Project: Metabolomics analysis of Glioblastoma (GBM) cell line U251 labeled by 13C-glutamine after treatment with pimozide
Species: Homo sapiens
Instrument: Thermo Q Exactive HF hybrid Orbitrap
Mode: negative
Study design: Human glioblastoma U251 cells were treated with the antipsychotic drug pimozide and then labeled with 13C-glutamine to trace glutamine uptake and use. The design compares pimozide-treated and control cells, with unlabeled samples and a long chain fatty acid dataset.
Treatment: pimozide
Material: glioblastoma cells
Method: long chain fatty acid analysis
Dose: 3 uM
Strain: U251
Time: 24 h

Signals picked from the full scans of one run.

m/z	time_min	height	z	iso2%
291.210	14.76	2.2e5	-	-
215.093	14.76	2.0e5	-	-
311.169	14.76	1.8e5	-	-
387.253	14.76	1.4e5	-	-
265.147	14.76	1.1e5	-	-
627.415	14.76	2.7e5	-	-
315.254	14.76	2.4e5	-	-
320.221	14.76	7.9e4	-	-
329.161	14.76	7.8e4	-	-
186.114	14.77	3.8e5	-	-
389.181	14.77	8.7e4	-	-
359.170	14.77	7.8e4	-	-
231.087	14.77	1.4e5	-	-
298.239	14.77	3.5e5	-	-
515.486	14.77	1.2e5	-	-
317.161	14.77	8.4e4	-	-
235.004	14.78	1.3e5	-	-
229.108	14.78	1.2e5	-	-
399.165	14.78	1.2e5	-	-
506.362	14.78	1.6e5	-	-
375.133	14.78	1.3e5	-	-
585.365	14.78	4.0e5	-	-
419.240	14.78	3.4e5	1	-
315.145	14.78	1.1e5	-	-
321.242	14.79	1.8e5	-	-
727.447	14.79	1.6e5	-	-
586.368	14.79	1.5e5	-	-
331.141	14.79	1.0e5	-	-
610.393	14.79	9.7e4	-	-
349.012	14.79	8.9e4	-	-
241.109	14.79	1.0e5	-	-
340.211	14.80	1.4e5	-	-
313.239	14.80	1.3e5	-	-
309.172	14.80	9.9e4	-	-
351.221	14.80	1.1e5	-	-
367.232	14.80	8.8e4	-	-
507.366	14.80	8.2e4	-	-
405.018	14.80	1.1e5	-	-
406.226	14.80	7.7e4	-	-
317.125	14.80	8.0e4	-	-
373.187	14.80	7.7e4	-	-
209.005	14.81	1.5e5	-	-
391.000	14.81	8.9e4	-	-
434.980	14.81	8.3e4	-	-
337.031	14.81	1.2e5	-	-
319.002	14.81	1.0e5	-	-
239.129	14.81	9.0e4	-	-
391.206	14.81	8.9e4	-	-
321.018	14.81	8.3e4	-	-
737.390	14.81	2.3e5	1	10
307.256	14.81	2.1e5	-	-
296.999	14.81	8.3e4	-	-
287.032	14.81	8.2e4	-	-
333.018	14.81	8.2e4	-	-
351.009	14.81	7.8e4	-	-
387.029	14.81	7.6e4	-	-
375.187	14.83	8.1e4	1	-
597.547	14.85	3.9e5	-	-
485.348	14.85	1.1e5	1	-
492.310	14.86	5.8e5	1	6
467.229	14.86	1.6e5	-	-
465.370	14.86	9.5e4	-	-
270.207	14.86	1.1e5	-	-
598.551	14.87	1.6e5	-	-
379.281	14.87	1.1e5	-	-
377.283	14.88	3.4e5	-	-
396.349	14.88	7.9e4	-	-
411.252	14.88	1.7e5	1	-
451.308	14.88	8.5e4	1	-
424.229	14.89	1.2e5	1	-
397.236	14.89	2.2e5	1	-
415.306	14.89	1.4e5	1	-
691.609	14.89	9.0e4	1	-
441.232	14.89	2.7e5	1	-
429.175	14.89	2.0e5	1	-
378.286	14.89	8.3e4	-	-
402.302	14.89	2.9e5	-	-
429.323	14.89	1.2e5	1	-
403.334	14.90	7.9e4	-	-
347.227	14.90	3.3e5	1	-
698.394	14.90	2.9e5	1	-
196.026	14.90	2.0e5	-	-
506.326	14.90	1.9e5	1	-
299.260	14.90	4.0e5	1	-
278.153	14.90	1.3e5	1	36
373.012	14.90	1.3e5	-	-
467.375	14.90	1.2e5	1	-
694.403	14.90	1.0e5	-	-
403.306	14.90	9.7e4	-	-
283.265	14.90	8.8e4	-	-
211.098	14.90	7.6e4	-	-
677.367	14.91	2.8e5	1	-
610.191	14.91	1.1e5	-	-
234.975	14.91	8.9e4	-	-
259.119	14.91	8.4e4	-	-
287.014	14.91	7.8e4	-	-
718.420	14.91	3.6e5	1	13
715.444	14.91	1.2e5	1	-
701.429	14.91	3.6e5	1	13
693.400	14.91	2.5e5	-	-
471.275	14.91	7.6e4	-	-
327.291	14.92	8.2e4	-	-
745.454	14.92	7.9e4	1	-
627.354	14.92	1.1e5	1	-
355.286	14.95	3.5e5	1	-
293.249	14.97	4.6e5	1	6
664.457	14.98	1.6e5	-	-
650.442	14.98	3.1e5	1	-
368.318	14.98	1.4e5	1	-
536.372	15.00	1.3e5	1	-
491.338	15.00	1.4e5	1	-
477.323	15.00	2.3e5	1	11
522.321	15.02	3.4e5	-	-
523.325	15.03	9.7e4	-	-
638.442	15.04	1.6e5	1	-
624.427	15.05	3.0e5	1	8
439.322	15.05	2.9e5	-	-
440.326	15.05	1.5e5	-	-
417.323	15.06	5.8e5	1	6
441.328	15.06	1.6e5	-	-
442.332	15.06	1.0e5	-	-
443.336	15.06	9.6e4	-	-
485.349	15.06	2.5e5	1	-
404.310	15.06	2.0e5	-	-
375.292	15.06	9.2e4	1	-
393.278	15.06	8.3e4	1	-
663.559	15.08	8.8e4	1	-
317.249	15.08	2.3e5	-	-
455.240	15.08	1.5e5	-	-
351.290	15.08	1.7e5	1	-
613.512	15.08	1.3e5	-	-
441.223	15.08	9.3e4	-	-
578.347	15.09	2.1e5	-	-
633.488	15.09	3.1e5	1	15
388.255	15.09	1.6e5	-	-
445.167	15.09	1.1e5	1	-
224.998	15.09	9.0e4	-	-
580.435	15.09	7.7e4	-	-
390.227	15.09	1.2e5	-	-
341.225	15.10	1.0e5	-	-
405.175	15.10	3.9e5	1	10
645.548	15.10	3.8e5	1	15
351.253	15.10	3.7e5	1	-
309.262	15.10	2.2e5	-	-
311.270	15.10	9.5e4	-	-
401.319	15.10	9.2e4	-	-
383.320	15.10	1.6e5	-	-
382.296	15.12	1.5e5	-	-
609.488	15.12	1.4e5	-	-
587.504	15.12	3.6e5	1	14
439.216	15.13	9.1e4	-	-
465.212	15.13	1.5e5	1	-
375.268	15.13	4.3e5	1	35
411.348	15.13	4.1e5	1	-
467.339	15.14	2.7e5	-	-
453.323	15.14	3.8e5	1	-
689.576	15.14	1.6e5	-	-
443.295	15.14	1.2e5	-	-
417.222	15.14	8.8e4	-	-
468.342	15.14	9.7e4	-	-
336.230	15.15	8.2e4	-	-
366.256	15.16	2.2e5	-	-
383.259	15.16	5.5e5	1	-
467.373	15.16	8.0e4	-	-
231.088	15.16	7.9e4	-	-
574.316	15.17	1.1e5	-	-
341.270	15.17	1.0e5	-	-
311.168	15.17	8.6e4	-	-
335.226	15.18	3.5e5	-	-
492.309	15.18	1.5e5	-	-
439.380	15.18	1.3e5	-	-
319.223	15.18	1.3e5	-	-
339.202	15.18	1.0e5	-	-
317.226	15.18	4.2e5	-	-
366.227	15.18	1.4e5	-	-
537.488	15.18	1.4e5	-	-
245.103	15.18	1.4e5	-	-
679.447	15.18	1.1e5	-	-
287.269	15.18	4.2e5	-	-
667.491	15.18	2.3e5	1	-
379.180	15.18	1.8e5	-	-
273.017	15.18	1.8e5	-	-
653.474	15.18	1.6e5	1	-
786.533	15.18	1.2e5	-	-
324.255	15.18	4.8e5	-	-
646.428	15.18	3.8e5	1	14
431.240	15.18	2.4e5	-	-
400.148	15.18	2.3e5	-	-
445.254	15.18	2.1e5	-	-
567.519	15.18	1.9e5	-	-
289.276	15.18	1.7e5	-	-
301.012	15.18	9.6e4	-	-
241.011	15.19	2.0e5	-	-
345.156	15.19	1.0e5	-	-
528.310	15.19	1.9e5	-	-
212.654	15.19	1.2e5	-	-
347.258	15.19	1.2e5	-	-
325.258	15.19	9.5e4	-	-
562.389	15.19	4.9e5	-	-
350.239	15.19	4.8e5	-	-
666.061	15.19	1.5e5	-	-
333.246	15.19	9.3e4	-	-
299.015	15.20	9.4e4	-	-
273.097	15.20	9.1e4	-	-
293.176	15.20	1.6e5	-	-
489.277	15.20	1.9e5	-	-
320.999	15.20	8.7e4	-	-
309.171	15.20	8.4e4	-	-
339.009	15.20	8.2e4	-	-
353.197	15.20	8.1e4	-	-
337.276	15.20	1.5e5	-	-
223.020	15.20	1.1e5	-	-
351.009	15.20	1.0e5	-	-
421.167	15.20	8.7e4	-	-
307.264	15.21	1.2e5	-	-
273.134	15.21	9.6e4	-	-
307.002	15.21	9.2e4	-	-
289.011	15.21	9.6e4	-	-
255.088	15.21	8.2e4	-	-
480.354	15.21	2.2e5	1	-
700.459	15.21	9.8e4	1	-
264.992	15.21	9.5e4	-	-
613.397	15.22	1.2e5	-	-
457.210	15.22	9.2e4	-	-
760.516	15.22	8.6e4	-	-
460.365	15.22	5.5e5	1	-
262.226	15.22	8.9e4	-	-
563.395	15.22	9.1e4	-	-
255.026	15.22	8.6e4	-	-
261.223	15.23	4.0e5	-	-
218.989	15.23	7.8e4	-	-
722.371	15.24	9.8e4	1	-
732.441	15.25	9.9e4	-	-
641.566	15.25	9.7e4	-	-
387.029	15.25	8.1e4	-	-
393.278	15.26	4.3e5	1	32
400.307	15.26	4.6e5	1	4
739.406	15.27	1.8e5	-	-
499.364	15.27	1.5e5	-	-
562.410	15.27	7.9e4	-	-
705.521	15.28	3.6e5	1	15
387.312	15.28	8.3e4	-	-
689.575	15.28	3.4e5	-	-
373.297	15.28	7.7e4	-	-
414.271	15.29	9.5e4	-	-
481.255	15.29	8.3e4	-	-
399.252	15.29	5.4e5	-	-
690.579	15.29	1.7e5	-	-
613.524	15.29	1.0e5	1	-
693.513	15.29	8.9e4	-	-
572.337	15.29	9.2e4	1	-
431.190	15.29	2.0e5	1	-
685.520	15.29	9.8e4	1	-
439.274	15.30	4.9e5	1	-
413.268	15.30	3.8e5	-	-
377.270	15.30	3.3e5	1	-
663.537	15.30	2.5e5	1	14
450.323	15.30	1.9e5	1	-
443.295	15.30	1.6e5	1	36
400.257	15.30	1.5e5	1	-
739.590	15.30	1.3e5	1	24
763.408	15.30	8.3e4	-	-
294.252	15.30	8.6e4	-	-
293.249	15.31	3.6e5	-	-
428.317	15.31	1.3e5	1	-
315.255	15.32	1.8e5	1	-
466.354	15.32	7.9e4	-	-
590.309	15.34	1.0e5	1	-
604.323	15.34	8.3e4	-	-
499.365	15.36	1.8e5	-	-
613.397	15.36	1.4e5	1	-
543.259	15.36	1.4e5	1	14
676.458	15.37	1.6e5	-	-
690.474	15.37	7.7e4	-	-
299.260	15.38	2.9e5	1	-
610.447	15.38	3.5e5	1	-
461.349	15.39	5.1e5	1	-
475.365	15.39	3.4e5	1	-
478.295	15.39	2.5e5	1	-
363.252	15.39	2.3e5	1	-
381.174	15.39	2.1e5	-	-
624.462	15.39	1.9e5	-	-
451.320	15.39	1.8e5	1	-
196.026	15.39	1.7e5	-	-
478.342	15.39	1.2e5	-	-
663.390	15.39	8.3e4	-	-
333.271	15.39	3.4e5	1	18
431.191	15.39	2.5e5	1	14
349.237	15.39	2.9e5	-	-
394.333	15.39	1.5e5	-	-
429.323	15.39	1.4e5	1	-
351.253	15.39	1.3e5	1	-
419.336	15.39	1.0e5	-	-
563.339	15.39	7.8e4	-	-
424.381	15.39	7.7e4	-	-
399.253	15.40	2.6e5	1	13
337.237	15.40	1.9e5	1	-
413.268	15.40	1.7e5	1	-
418.332	15.40	3.6e5	-	-
416.243	15.40	8.8e4	1	-
276.992	15.41	1.7e5	-	-
464.337	15.41	1.1e5	1	-
441.338	15.41	3.5e5	1	43
421.264	15.41	1.6e5	1	-
571.292	15.41	1.2e5	1	27
496.274	15.41	9.8e4	-	-
509.325	15.41	8.5e4	-	-
444.347	15.41	8.4e4	-	-
525.380	15.42	9.6e4	1	-
262.976	15.43	8.1e4	-	-
358.995	15.43	9.5e4	-	-
678.399	15.44	9.1e4	1	-
327.290	15.44	8.9e4	-	-
499.364	15.44	4.4e5	1	6
283.265	15.44	4.3e5	1	-
387.312	15.45	8.5e4	1	-
753.230	15.47	5.4e5	1	17
671.269	15.47	4.2e5	1	40
391.268	15.47	3.7e5	1	-
520.377	15.47	1.6e5	1	-
725.325	15.47	1.5e5	1	-
353.307	15.48	8.8e4	-	-
337.236	15.49	2.5e5	1	-
351.252	15.49	2.1e5	1	-
315.254	15.50	3.8e5	1	-
483.300	15.50	2.4e5	1	-
321.271	15.50	1.5e5	-	-
624.207	15.50	8.6e4	1	-
608.431	15.50	1.1e5	1	-
365.238	15.52	1.2e5	-	-
405.266	15.55	8.0e4	-	-
375.252	15.57	1.8e5	1	-
389.268	15.57	1.2e5	1	-
353.270	15.57	3.2e5	1	-
572.337	15.57	2.3e5	1	-
636.463	15.57	1.8e5	1	-
650.481	15.57	7.9e4	1	-
497.325	15.58	8.7e4	-	-
443.338	15.59	3.3e5	1	11
785.509	15.60	8.3e4	-	-
690.474	15.61	4.6e5	1	-
766.527	15.61	8.5e4	1	29
799.525	15.61	7.7e4	-	-
400.344	15.64	8.1e4	1	-
615.538	15.65	7.9e4	1	-
353.270	15.65	3.4e5	1	-
375.252	15.65	2.4e5	1	-
389.268	15.65	1.6e5	1	-
415.322	15.66	2.0e5	1	-
310.274	15.66	8.0e4	-	-
357.280	15.66	1.1e5	1	-
527.325	15.66	1.1e5	1	-
355.286	15.68	2.3e5	1	-
479.375	15.71	1.4e5	1	-
790.526	15.72	1.1e5	1	-
325.275	15.73	3.1e5	-	-
353.307	15.75	3.0e5	1	9
525.380	15.75	2.4e5	1	-
397.333	15.75	9.6e4	1	-
664.458	15.77	1.1e5	1	-
427.235	15.79	2.8e5	1	9
441.250	15.79	1.5e5	-	-
714.474	15.80	8.1e4	1	-
438.395	15.82	7.9e4	1	-
439.283	15.82	7.9e4	1	-
341.270	15.82	1.4e5	1	-
697.434	15.82	8.9e4	1	-
359.287	15.82	2.4e5	1	-
425.268	15.82	1.1e5	1	-
375.252	15.84	1.2e5	-	-
555.286	15.84	7.7e4	-	-
353.270	15.84	1.1e5	1	-
479.338	15.84	1.3e5	1	-
475.289	15.85	4.0e5	-	-
541.270	15.86	1.2e5	1	-
479.375	15.87	1.9e5	1	-
787.531	15.87	7.9e4	-	-
719.537	15.88	2.7e5	1	-
763.565	15.89	3.1e5	-	-
753.424	15.89	1.3e5	-	-
777.581	15.89	1.5e5	1	16
764.570	15.89	1.5e5	1	-
548.336	15.89	1.0e5	1	-
243.160	15.90	8.9e4	-	-
395.354	15.90	8.0e4	-	-
227.166	15.91	1.2e5	-	-
426.359	15.94	7.9e4	1	-
375.266	15.96	2.0e5	-	-
792.542	15.97	3.1e5	1	21
403.344	15.98	3.6e5	-	-
389.328	15.99	2.5e5	1	-
404.347	15.99	1.0e5	1	-
355.286	16.00	1.5e5	1	-
763.567	16.00	8.7e4	1	-
297.280	16.00	4.2e5	1	-
731.538	16.00	1.1e5	1	20
717.522	16.00	2.4e5	1	-
790.527	16.01	8.3e4	1	-
345.280	16.02	2.4e5	1	7
463.343	16.06	1.4e5	1	-
